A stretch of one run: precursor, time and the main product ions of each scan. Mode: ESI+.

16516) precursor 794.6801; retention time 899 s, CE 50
[83.9536,999]|[107.9830,968]|[240.8755,980]|
[280.3023,914]

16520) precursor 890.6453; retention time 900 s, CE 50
[400.1604,206]|[412.2220,228]|[441.1919,291]|
[445.2116,258]|[467.1901,307]|[484.2878,195]|
[497.2151,215]|[536.2836,224]|[546.2560,191]|
[553.3079,420]|[593.3405,218]|[612.3810,217]|
[621.3463,214]|[637.3309,211]|[654.3580,916]|
[655.3626,361]|[656.3666,331]|[749.4493,374]|
[767.4430,999]|[768.4476,354]|[772.4187,273]|
[772.9327,283]|[791.4090,209]|[813.4271,266]|
[820.4860,280]|[829.4485,219]|[866.5087,379]|
[867.5051,266]

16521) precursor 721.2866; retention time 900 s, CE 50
[864.4615,865]|[972.8250,820]|[1334.1193,999]

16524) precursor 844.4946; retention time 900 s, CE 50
[843.2227,999]|[844.6686,999]|[927.0401,687]|
[945.8007,604]|[1054.6007,809]|[1113.8871,690]|
[1163.9812,697]|[2805.8960,688]

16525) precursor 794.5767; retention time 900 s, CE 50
[94.2359,912]|[110.0706,999]|[110.6470,783]|
[124.1596,871]|[228.4187,969]

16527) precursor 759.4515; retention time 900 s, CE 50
[579.9293,999]|[637.9998,980]

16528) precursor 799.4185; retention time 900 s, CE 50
[767.4531,999]

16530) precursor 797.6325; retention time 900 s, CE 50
[412.2241,427]|[467.1948,509]|[497.2132,321]|
[637.3141,323]|[654.3548,699]|[655.3525,443]|
[656.3671,375]|[693.0265,294]|[767.4470,999]|
[768.4521,563]|[772.9167,327]|[794.6953,391]

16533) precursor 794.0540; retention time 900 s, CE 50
[139.1043,845]|[212.8124,850]|[413.8905,765]|
[487.7471,999]

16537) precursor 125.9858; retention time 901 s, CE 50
[44.1376,393]|[75.1242,378]|[84.9597,585]|
[103.3928,561]|[108.0443,999]

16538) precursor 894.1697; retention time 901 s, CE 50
[529.4681,512]|[767.4579,999]

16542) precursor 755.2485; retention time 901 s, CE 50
[89.9984,683]|[100.2987,679]|[228.4294,999]|
[280.4734,834]|[614.4246,894]

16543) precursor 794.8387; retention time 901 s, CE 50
[174.2215,944]|[186.1329,899]|[290.9860,999]|
[620.0875,977]

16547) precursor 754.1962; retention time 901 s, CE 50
[131.0668,910]|[146.8423,803]|[599.5591,999]|
[710.2770,938]

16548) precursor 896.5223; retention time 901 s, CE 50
[403.7924,728]|[433.4808,702]|[577.1077,770]|
[654.3604,999]|[686.8511,819]|[720.3965,763]|
[870.0854,792]

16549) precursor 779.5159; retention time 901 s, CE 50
[739.4676,849]|[773.0613,999]

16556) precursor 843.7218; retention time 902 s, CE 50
[767.4511,999]|[840.4816,778]

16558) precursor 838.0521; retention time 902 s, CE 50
[91.0549,519]|[110.0713,999]|[224.0990,535]|
[353.8076,555]|[402.9642,441]|[539.2458,602]

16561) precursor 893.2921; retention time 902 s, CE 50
[654.3575,999]|[767.4442,637]|[772.4404,795]

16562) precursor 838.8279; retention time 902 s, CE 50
[110.0712,999]|[119.0705,265]|[120.0807,610]|
[129.1025,569]|[151.8940,266]|[313.2369,288]|
[350.1531,285]|[620.6487,301]

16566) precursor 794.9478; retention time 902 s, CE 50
[584.8053,999]|[616.8926,788]|[691.8221,726]

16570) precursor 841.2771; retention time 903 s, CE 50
[412.2212,211]|[467.1856,255]|[476.2620,205]|
[524.2452,193]|[528.2431,206]|[538.2252,238]|
[542.2960,185]|[546.2593,209]|[553.3065,592]|
[554.3037,220]|[592.3173,181]|[637.3242,309]|
[654.3581,999]|[655.3633,258]|[656.3752,289]|
[693.3819,188]|[726.3857,185]|[749.4434,398]|
[767.4393,888]|[768.4412,304]|[772.4232,374]|
[772.9253,300]|[773.4254,202]|[775.4343,222]|
[795.4074,222]|[813.4159,226]|[820.4848,346]|
[821.4651,194]

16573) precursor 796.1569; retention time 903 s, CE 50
[904.4693,999]|[1562.7354,968]

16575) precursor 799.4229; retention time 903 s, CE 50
[654.3620,999]

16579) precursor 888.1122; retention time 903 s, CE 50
[110.0715,999]|[120.0804,454]|[121.0661,473]|
[129.1028,649]|[543.0554,426]

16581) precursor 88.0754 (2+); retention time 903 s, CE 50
[41.7674,96]|[43.0178,205]|[47.1599,87]|
[70.0651,530]|[71.0492,127]|[74.4596,92]|
[77.7458,99]|[88.0756,999]|[98.0683,103]|
[119.9332,86]

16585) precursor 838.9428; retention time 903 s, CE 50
[95.0590,283]|[110.0714,999]|[120.0804,753]|
[129.1023,314]|[192.1521,294]|[418.1049,315]|
[644.1195,328]

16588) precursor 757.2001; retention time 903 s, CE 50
[654.3570,999]|[701.3881,611]

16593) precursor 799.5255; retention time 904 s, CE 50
[637.3512,999]

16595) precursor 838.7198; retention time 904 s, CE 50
[93.5057,322]|[110.0711,999]|[120.0811,468]|
[129.1030,558]|[140.3557,322]|[164.7170,281]|
[228.4251,371]

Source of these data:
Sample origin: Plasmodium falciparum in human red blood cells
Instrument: Thermo Orbitrap Exploris 240
Run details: dose: 41 µM; material: red blood cells; health: infected; time: 8 h; strain: PfD7-GFP; chromatography: HILIC; Atlantis Premier BEH Z-HILIC (100 x 2.1mm, 1.7um)
Project: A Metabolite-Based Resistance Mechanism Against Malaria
